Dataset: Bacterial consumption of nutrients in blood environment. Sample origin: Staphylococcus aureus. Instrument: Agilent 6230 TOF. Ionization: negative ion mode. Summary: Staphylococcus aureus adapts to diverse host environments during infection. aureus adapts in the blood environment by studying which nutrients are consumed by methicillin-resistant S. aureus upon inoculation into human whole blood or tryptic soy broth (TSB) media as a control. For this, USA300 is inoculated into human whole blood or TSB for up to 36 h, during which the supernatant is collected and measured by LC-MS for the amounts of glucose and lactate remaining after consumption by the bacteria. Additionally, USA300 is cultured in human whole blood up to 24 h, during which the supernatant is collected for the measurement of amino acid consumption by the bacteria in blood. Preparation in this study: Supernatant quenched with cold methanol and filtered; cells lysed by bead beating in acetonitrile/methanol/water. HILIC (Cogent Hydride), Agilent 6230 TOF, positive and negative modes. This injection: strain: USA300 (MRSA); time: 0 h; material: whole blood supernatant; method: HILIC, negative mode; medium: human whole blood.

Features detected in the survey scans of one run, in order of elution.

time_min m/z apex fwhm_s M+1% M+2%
3.14 301.070 1.1e4 49 - -
3.14 171.006 1.0e4 33 - -
3.14 551.364 8.9e3 77 - -
3.14 975.604 6.6e3 58 - -
3.16 240.007 1.3e4 30 - -
3.16 167.019 1.0e4 60 - -
3.18 130.955 3.1e4 84 - -
3.18 235.965 1.2e4 7 - -
3.18 371.117 8.0e3 17 - -
3.19 212.014 1.1e4 22 - -
3.19 271.066 6.7e3 26 - -
3.21 445.137 8.8e3 9 - -
3.21 164.008 8.5e3 69 - -
3.21 239.049 6.8e3 12 - -
3.21 199.039 6.5e3 12 - -
3.21 323.163 6.4e3 13 - -
3.21 254.913 6.1e3 30 - -
3.23 154.925 1.9e4 74 - -
3.23 151.873 9.2e3 66 - -
3.23 175.034 7.5e3 19 - -
3.24 172.836 1.5e4 82 - -
3.24 183.029 8.1e3 12 - -
3.24 161.041 6.8e3 28 - -
3.26 162.838 2.2e4 90 - -
3.26 157.862 1.9e4 78 - -
3.26 380.090 1.6e4 17 - -
3.26 437.045 1.4e4 13 - -
3.26 328.185 1.4e4 78 - -
3.26 156.865 1.3e4 73 - -
3.26 537.064 8.5e3 17 - -
3.26 252.906 7.1e3 46 - -
3.26 397.150 6.5e3 28 - -
3.28 455.104 1.8e4 18 - -
3.28 173.046 1.5e4 55 - -
3.28 328.115 1.3e4 24 - -
3.28 445.074 1.2e4 13 - -
3.28 581.211 1.0e4 18 - -
3.28 267.118 8.5e3 9 - -
3.28 719.200 8.3e3 9 - -
3.28 314.164 7.6e3 21 - -
3.28 431.132 7.5e3 16 - -
3.28 219.050 7.4e3 23 - -
3.28 499.044 7.2e3 17 - -
3.28 250.055 6.9e3 6 - -
3.28 298.081 6.6e3 14 - -
3.28 223.035 6.3e3 9 - -
3.28 557.003 6.1e3 9 - -
3.29 524.253 2.2e4 14 29 -
3.29 240.098 1.8e4 95 - -
3.29 600.528 9.0e3 74 - -
3.29 230.017 8.0e3 12 - -
3.29 555.002 6.8e3 18 - -
3.29 462.066 6.5e3 12 - -
3.31 201.801 1.7e4 71 - -
3.31 378.237 1.6e4 13 - -
3.31 341.098 8.9e3 15 - -
3.31 251.076 7.7e3 7 - -
3.31 148.027 7.5e3 81 - -
3.31 355.124 7.2e3 41 - -
3.31 196.929 6.7e3 12 - -
3.31 203.039 6.7e3 12 - -
3.31 643.212 6.4e3 19 - -
3.33 160.841 2.5e4 88 - -
3.33 339.097 2.3e4 13 - -
3.33 221.901 2.1e4 80 - -
3.33 201.047 9.0e3 17 - -
3.33 355.119 7.3e3 22 - -
3.33 329.155 7.2e3 9 - -
3.33 183.024 6.4e3 5 - -
3.34 211.928 1.3e4 20 - -
3.34 168.836 9.9e3 68 - -
3.34 211.961 9.8e3 12 - -
3.36 441.237 7.0e3 11 - -
3.38 277.070 3.1e4 11 - -
3.38 200.096 2.0e4 76 - -
3.38 154.868 1.9e4 74 - -
3.38 146.030 1.7e4 78 - -
3.38 572.499 1.6e4 60 - -
3.38 282.978 9.8e3 8 - -
3.38 193.021 7.3e3 19 - -
3.38 601.526 6.9e3 66 - -
3.38 202.015 6.7e3 13 - -
3.38 117.927 6.3e3 47 - -
3.39 304.089 2.5e4 11 21 -
3.39 223.900 9.3e3 71 - -
3.39 139.013 8.0e3 40 - -
3.39 270.909 7.6e3 24 - -
3.41 144.033 2.6e4 82 - -
3.41 279.067 1.2e4 12 - -
3.41 171.830 1.0e4 76 - -
3.41 204.984 9.1e3 17 - -
3.43 72.943 9.5e3 59 - -
3.43 422.134 7.1e3 14 - -
3.43 451.054 6.8e3 11 - -
3.43 178.930 6.7e3 6 - -
3.43 376.222 6.1e3 8 - -
3.44 823.553 1.3e4 13 56 -
3.44 1037.988 1.1e4 17 - -
3.44 238.951 8.1e3 23 - -
3.44 164.835 7.9e3 90 - -
3.44 329.151 6.4e3 8 - -
3.46 70.946 1.3e4 78 - -
3.46 411.149 9.9e3 66 - -
3.46 399.946 9.4e3 63 - -
3.46 225.039 8.3e3 9 - -
3.46 323.160 6.7e3 15 - -
3.48 498.303 2.5e4 77 27 -
3.48 401.129 2.3e4 16 19 -
3.48 259.814 2.3e4 52 - -
3.48 420.129 1.7e4 18 - -
3.48 573.494 1.6e4 61 - -
3.48 138.885 1.2e4 42 - -
3.48 449.063 1.0e4 14 - -
3.48 469.123 1.0e4 15 - -
3.48 431.127 7.6e3 36 - -
3.48 261.811 7.3e3 26 - -
3.48 511.062 6.8e3 11 - -
3.48 397.146 6.7e3 5 - -
3.48 366.158 6.1e3 23 - -
3.49 598.515 3.6e4 83 - -
3.49 235.091 1.2e4 41 - -
3.49 213.952 1.1e4 7 - -
3.49 323.098 8.7e3 13 - -
3.49 251.071 6.5e3 8 - -
3.49 384.150 6.2e3 18 - -
3.51 171.054 2.9e4 76 - -
3.51 439.239 1.3e4 54 - -
3.51 218.963 9.6e3 9 - -
3.51 400.921 6.7e3 46 - -
3.53 737.454 2.5e4 66 - -
3.53 236.089 7.9e3 41 - -
3.53 353.208 7.5e3 16 - -
3.53 764.478 7.1e3 61 - -
3.54 214.008 1.0e4 8 - -
3.54 195.041 9.7e3 21 - -
3.54 173.995 8.4e3 28 - -
3.54 401.946 7.8e3 43 - -
3.54 250.059 7.3e3 22 - -
3.54 371.121 6.5e3 49 - -
3.54 392.187 6.2e3 15 - -
3.56 169.833 1.8e4 79 - -
3.56 157.977 1.2e4 60 - -
3.56 218.965 1.0e4 56 - -
3.56 275.069 7.7e3 17 - -
3.58 133.942 2.2e4 18 - -
3.58 626.546 1.3e4 75 61 -
3.58 369.122 1.3e4 53 - -
3.58 167.835 1.2e4 79 - -
3.58 311.049 1.2e4 10 - -
3.58 343.885 1.1e4 47 - -
3.58 156.922 7.2e3 79 - -
3.58 466.259 6.3e3 53 - -
3.59 762.472 3.4e4 54 - -
3.59 599.522 2.6e4 83 - -
3.59 269.129 2.1e4 83 21 -
3.59 738.455 1.2e4 68 - -
3.59 103.000 1.1e4 91 - -
3.59 383.143 1.0e4 71 - -
3.59 97.965 8.7e3 70 - -
3.59 174.967 8.5e3 11 - -
3.59 309.146 6.3e3 12 - -
3.61 345.883 7.6e3 45 - -
3.61 397.151 7.2e3 34 - -
3.63 524.329 1.1e4 43 - -
3.64 763.476 1.9e4 57 - -
3.64 111.857 9.9e3 8 - -
3.64 270.907 8.9e3 17 - -
3.64 219.053 7.1e3 15 - -
3.66 92.927 2.4e4 90 - -
3.66 410.157 1.0e4 66 - -
3.66 396.146 9.3e3 65 - -
3.68 445.134 6.4e3 12 - -
3.69 116.928 4.0e4 93 - -
3.69 174.835 1.2e4 84 - -
3.69 270.911 8.7e3 10 - -
3.69 198.070 7.1e3 18 - -
3.69 317.028 6.2e3 6 - -
3.71 94.924 1.6e4 79 - -
3.71 601.137 1.6e4 15 - -
3.71 84.005 6.2e3 36 - -
3.73 549.166 3.5e4 15 28 -
3.73 566.158 1.1e4 14 - -
3.73 659.092 9.3e3 14 - -
3.73 183.030 7.6e3 9 - -
3.73 657.050 6.2e3 18 - -
3.73 255.039 6.1e3 21 - -
3.74 597.097 1.7e4 14 28 74
3.74 272.939 1.3e4 4 - -
3.74 170.832 1.3e4 80 - -
3.74 607.125 1.1e4 14 - -
3.74 256.921 7.5e3 7 - -
3.74 717.051 6.8e3 13 - -
3.76 617.154 1.2e4 15 - -
3.76 268.901 1.1e4 81 - -
3.78 303.920 1.0e4 10 - -
3.79 208.937 4.1e4 85 - -
3.79 192.939 3.8e4 93 - -
3.79 255.821 3.1e4 48 - -
3.79 174.967 1.0e4 7 - -
3.79 390.862 7.1e3 18 - -
